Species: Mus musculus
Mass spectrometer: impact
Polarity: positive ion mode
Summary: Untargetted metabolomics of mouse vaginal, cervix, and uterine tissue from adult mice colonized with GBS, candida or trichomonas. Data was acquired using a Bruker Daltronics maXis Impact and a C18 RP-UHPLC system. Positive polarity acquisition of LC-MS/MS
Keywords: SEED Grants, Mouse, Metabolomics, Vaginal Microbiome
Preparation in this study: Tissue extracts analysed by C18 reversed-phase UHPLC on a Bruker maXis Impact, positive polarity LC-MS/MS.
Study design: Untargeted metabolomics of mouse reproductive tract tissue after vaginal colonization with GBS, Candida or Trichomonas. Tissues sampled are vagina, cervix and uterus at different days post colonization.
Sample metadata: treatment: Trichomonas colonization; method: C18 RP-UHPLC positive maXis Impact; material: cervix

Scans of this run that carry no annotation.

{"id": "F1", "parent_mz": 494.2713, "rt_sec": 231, "mz": [89.0609, 133.0870, 144.0793, 177.1114, 385.0490, 491.2668, 491.7625, 492.2635, 494.2720], "intensity": [61, 98, 46, 52, 50, 105, 115, 39, 999]}

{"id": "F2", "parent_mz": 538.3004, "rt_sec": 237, "mz": [133.0878, 144.0793, 535.2751, 535.7921, 536.2999, 538.2990], "intensity": [101, 96, 112, 55, 78, 999]}

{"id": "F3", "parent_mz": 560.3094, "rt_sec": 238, "mz": [86.0987, 89.0601, 133.0877, 144.0804, 284.6896, 413.3870, 557.3127, 557.7988, 558.2958, 560.3105], "intensity": [46, 60, 75, 45, 39, 46, 42, 74, 39, 999]}

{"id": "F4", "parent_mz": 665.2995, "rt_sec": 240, "mz": [104.0528, 120.0813, 129.1032, 622.0281, 623.0423, 665.2998], "intensity": [39, 38, 33, 381, 74, 999]}

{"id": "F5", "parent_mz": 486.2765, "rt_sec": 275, "mz": [121.0500, 135.0690, 202.1131, 446.8667, 484.2611, 486.2725], "intensity": [54, 57, 66, 101, 80, 999]}

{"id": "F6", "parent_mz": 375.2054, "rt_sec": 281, "mz": [121.0509, 134.0607, 135.0686, 313.2051, 331.2178, 373.1867, 375.2054], "intensity": [32, 68, 48, 29, 30, 122, 999]}

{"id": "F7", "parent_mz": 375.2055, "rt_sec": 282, "mz": [121.0499, 134.0596, 135.0664, 327.8853, 331.2184, 373.1904, 375.2050], "intensity": [26, 41, 84, 23, 32, 146, 999]}

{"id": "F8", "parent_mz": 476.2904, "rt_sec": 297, "mz": [250.1803, 474.2589, 476.2906], "intensity": [101, 35, 999]}

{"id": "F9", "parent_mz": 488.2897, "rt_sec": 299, "mz": [121.0504, 202.1145, 403.2371, 486.2720, 488.2881], "intensity": [59, 34, 31, 154, 999]}

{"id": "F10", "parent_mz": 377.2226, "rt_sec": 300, "mz": [234.1765, 303.1520, 331.2159, 375.2052, 377.2212], "intensity": [28, 42, 55, 121, 999]}

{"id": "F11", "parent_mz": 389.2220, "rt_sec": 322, "mz": [387.2003, 389.2222], "intensity": [35, 999]}

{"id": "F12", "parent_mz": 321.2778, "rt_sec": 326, "mz": [139.0737, 209.1530, 210.1542, 251.1297, 321.2763], "intensity": [44, 999, 148, 45, 129]}
